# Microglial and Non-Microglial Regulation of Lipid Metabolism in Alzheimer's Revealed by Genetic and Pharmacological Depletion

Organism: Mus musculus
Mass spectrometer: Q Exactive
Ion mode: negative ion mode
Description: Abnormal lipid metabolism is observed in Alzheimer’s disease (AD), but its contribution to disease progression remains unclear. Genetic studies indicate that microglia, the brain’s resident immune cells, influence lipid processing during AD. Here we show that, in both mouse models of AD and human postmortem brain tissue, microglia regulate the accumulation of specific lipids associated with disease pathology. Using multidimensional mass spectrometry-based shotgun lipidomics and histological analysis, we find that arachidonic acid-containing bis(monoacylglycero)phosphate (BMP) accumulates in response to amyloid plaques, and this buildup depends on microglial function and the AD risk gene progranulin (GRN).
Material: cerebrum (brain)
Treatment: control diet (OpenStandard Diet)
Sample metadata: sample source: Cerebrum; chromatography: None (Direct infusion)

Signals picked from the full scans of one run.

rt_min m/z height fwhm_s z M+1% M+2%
1.95 576.446 1.3e4 15 - - -
1.95 613.422 1.1e4 6 - - -
1.95 692.445 9.6e3 8 - - -
1.95 802.956 9.6e3 12 - - -
1.95 927.933 9.6e3 24 - - -
1.95 833.927 9.5e3 8 - - -
1.95 693.943 8.7e3 5 - - -
1.95 884.944 7.8e3 5 - - -
1.95 644.958 7.8e3 9 - - -
1.95 583.289 6.7e3 7 - - -
1.95 673.391 6.4e3 10 - - -
1.95 681.354 6.2e3 7 - - -
1.96 582.435 1.5e4 7 - - -
1.96 650.940 1.4e4 8 - - -
1.96 938.830 1.4e4 12 - - -
1.96 626.443 1.4e4 15 - - -
1.96 583.429 1.4e4 7 - - -
1.96 976.781 1.3e4 15 - - -
1.96 780.948 1.3e4 8 - - -
1.96 850.926 1.2e4 13 - - -
1.96 907.924 1.2e4 14 - - -
1.96 996.972 1.1e4 12 - - -
1.96 837.532 1.1e4 15 - - -
1.96 840.932 1.1e4 3 - - -
1.96 911.888 1.1e4 15 - - -
1.96 740.382 1.1e4 29 - - -
1.96 906.924 9.7e3 7 - - -
1.96 807.931 9.4e3 5 - - -
1.96 642.447 9.4e3 6 - - -
1.96 744.951 9.3e3 5 - - -
1.96 804.513 8.9e3 41 - - -
1.96 575.371 8.0e3 4 - - -
1.96 769.389 7.8e3 19 - - -
1.96 883.923 7.7e3 6 - - -
1.96 553.968 7.7e3 5 - - -
1.96 601.950 7.7e3 20 - - -
1.96 578.912 7.5e3 4 - - -
1.96 796.985 7.4e3 5 - - -
1.96 875.430 7.3e3 5 - - -
1.96 881.514 6.9e3 4 - - -
1.96 880.942 6.6e3 6 - - -
1.96 756.419 6.5e3 5 - - -
1.96 942.806 6.2e3 6 - - -
1.96 783.930 6.1e3 6 - - -
1.97 724.447 1.4e4 31 - - -
1.97 962.970 1.3e4 13 - - -
1.97 767.562 1.2e4 24 - - -
1.97 924.930 1.0e4 5 2 64 -
1.97 806.589 8.6e3 40 - - -
1.97 762.345 8.0e3 35 - - -
1.97 581.965 7.8e3 9 - - -
1.97 825.575 7.8e3 5 - - -
1.97 846.555 7.4e3 16 - - -
1.97 701.511 7.3e3 31 - - -
1.97 646.436 6.5e3 15 - - -
1.98 940.923 8.5e3 7 - - -
1.98 893.931 7.1e3 5 - - -
1.98 568.448 6.6e3 4 - - -
1.98 602.317 6.6e3 5 - - -
2.00 793.506 5.9e3 5 - - -
2.01 658.938 1.2e4 11 - - -
2.01 811.895 1.2e4 10 - - -
2.01 677.447 1.2e4 6 - - -
2.01 559.455 8.8e3 6 - - -
2.01 579.416 7.0e3 3 - - -
2.01 596.962 5.9e3 5 - - -
2.01 619.413 1.5e4 8 - - -
2.01 868.560 1.3e4 30 - - -
2.01 794.566 1.3e4 27 1 49 -
2.01 575.442 1.3e4 35 - - -
2.01 701.529 1.0e4 10 - - -
2.01 782.487 9.9e3 8 - - -
2.01 862.606 8.1e3 36 - - -
2.01 849.545 8.0e3 35 - - -
2.01 780.528 7.5e3 26 - - -
2.01 881.514 7.2e3 31 - - -
2.01 865.562 6.7e3 7 - - -
2.01 793.936 6.6e3 9 - - -
2.01 650.389 6.3e3 6 - - -
2.01 721.860 6.0e3 7 - - -
2.02 864.646 1.3e4 31 - - -
2.02 624.299 1.1e4 14 - - -
2.02 891.640 9.1e3 13 - - -
2.02 622.357 7.3e3 25 - - -
2.02 773.551 6.7e3 9 - - -
2.02 756.588 6.5e3 5 - - -
2.02 681.959 5.9e3 7 - - -
2.03 862.632 1.0e4 6 - - -
2.03 837.620 9.9e3 24 - - -
2.03 558.331 9.2e3 25 - - -
2.03 666.316 7.6e3 7 - - -
2.03 818.625 6.6e3 17 - - -
2.03 598.494 5.0e3 4 - - -
2.04 682.475 1.0e4 26 - - -
2.04 739.508 8.7e3 33 - - -
2.04 784.503 8.0e3 42 - - -
2.04 879.603 6.8e3 15 - - -
2.04 640.290 5.9e3 5 - - -
2.04 582.295 5.8e3 3 - - -
2.05 821.563 9.8e3 35 - - -
2.05 712.438 8.6e3 32 - - -
2.05 553.184 6.2e3 24 - - -
2.06 849.638 1.2e4 30 - - -
2.06 798.482 9.7e3 19 - - -
2.06 653.305 8.2e3 38 - - -
2.06 683.468 6.9e3 16 - - -
2.07 659.446 8.4e3 7 - - -
2.08 818.525 9.6e3 18 - - -
2.08 741.375 8.9e3 32 - - -
2.08 717.524 6.8e3 10 - - -
2.08 618.404 6.4e3 4 - - -
2.08 789.524 6.4e3 11 - - -
2.08 573.310 8.2e3 40 - - -
2.08 696.992 8.0e3 9 - - -
2.08 825.452 7.4e3 42 - - -
2.08 861.891 6.5e3 7 - - -
2.08 686.935 6.0e3 5 - - -
2.08 559.455 5.4e3 5 - - -
2.09 807.930 9.4e3 6 - - -
2.09 905.617 7.0e3 5 - - -
2.09 695.907 6.4e3 4 - - -
2.09 940.923 6.2e3 4 - - -
2.09 581.965 5.7e3 4 - - -
2.09 832.546 5.5e3 15 - - -
2.10 586.495 8.5e3 44 - - -
2.10 651.382 5.9e3 5 - - -
2.11 883.924 9.5e3 6 - - -
2.11 892.423 7.4e3 8 - - -
2.11 906.923 6.3e3 5 - - -
2.11 796.445 5.9e3 5 - - -
2.12 745.555 9.2e3 39 - - -
2.12 680.361 7.6e3 36 - - -
2.12 820.946 4.4e3 4 - - -
2.13 840.932 7.6e3 15 - - -
2.13 712.369 7.2e3 11 - - -
2.13 669.345 7.0e3 18 - - -
2.13 828.896 6.4e3 10 - - -
2.13 825.575 6.3e3 7 - - -
2.13 782.487 6.3e3 5 - - -
2.14 892.945 7.5e3 16 - - -
2.14 804.952 6.4e3 5 - - -
2.14 957.785 6.1e3 10 - - -
2.16 602.410 5.2e3 5 - - -
2.16 575.371 4.6e3 5 - - -
2.17 832.604 5.5e3 4 - - -
2.17 800.498 5.3e3 5 - - -
2.18 756.589 5.9e3 6 - - -
2.19 791.937 1.2e4 6 - - -
2.19 728.903 9.9e3 13 - - -
2.19 936.838 9.0e3 40 - - -
2.19 753.365 7.0e3 3 - - -
2.19 738.943 7.0e3 35 - - -
2.19 909.547 6.5e3 20 - - -
2.19 713.371 6.2e3 5 - - -
2.20 658.938 1.1e4 12 - - -
2.20 628.909 8.1e3 14 - - -
2.20 619.307 8.1e3 29 - - -
2.20 602.317 7.3e3 4 - - -
2.20 761.898 7.0e3 6 - - -
2.20 796.985 5.8e3 7 - - -
2.21 640.290 7.2e3 7 - - -
2.21 602.017 4.6e3 6 - - -
2.22 902.951 7.1e3 14 - - -
2.22 742.421 7.0e3 4 - - -
2.22 593.459 6.9e3 5 - - -
2.22 753.955 6.4e3 10 - - -
2.22 644.957 6.3e3 6 - - -
2.22 696.992 6.0e3 7 - - -
2.22 619.915 5.0e3 10 - - -
2.22 838.536 4.8e3 6 - - -
2.22 602.507 4.7e3 3 - - -
2.22 600.944 7.6e3 4 - - -
2.23 702.469 1.4e4 5 - - -
2.23 791.934 1.1e4 4 - - -
2.23 942.419 9.4e3 13 - - -
2.23 832.510 8.3e3 18 - - -
2.23 843.530 6.8e3 29 - - -
2.23 749.851 6.0e3 15 - - -
2.23 618.404 5.7e3 6 - - -
2.23 690.462 4.9e3 12 - - -
2.24 810.542 1.4e4 12 - - -
2.24 583.429 1.1e4 8 - - -
2.24 904.948 1.1e4 5 - - -
2.24 777.561 9.5e3 47 - - -
2.24 896.979 8.5e3 29 - - -
2.24 982.841 8.4e3 12 - - -
2.24 834.582 7.4e3 6 - - -
2.24 802.956 7.2e3 7 - - -
2.24 818.952 6.9e3 4 - - -
2.24 754.403 6.3e3 5 - - -
2.24 646.436 6.1e3 5 - - -
2.24 653.961 5.9e3 4 - - -
2.25 993.422 9.8e3 3 - - -
2.25 772.414 9.7e3 5 - - -
2.25 824.519 8.0e3 5 - - -
2.25 989.927 6.9e3 15 - - -
2.25 744.951 6.8e3 6 - - -
2.25 862.633 6.8e3 13 - - -
2.25 916.927 6.7e3 5 - - -
2.25 578.912 6.6e3 5 - - -
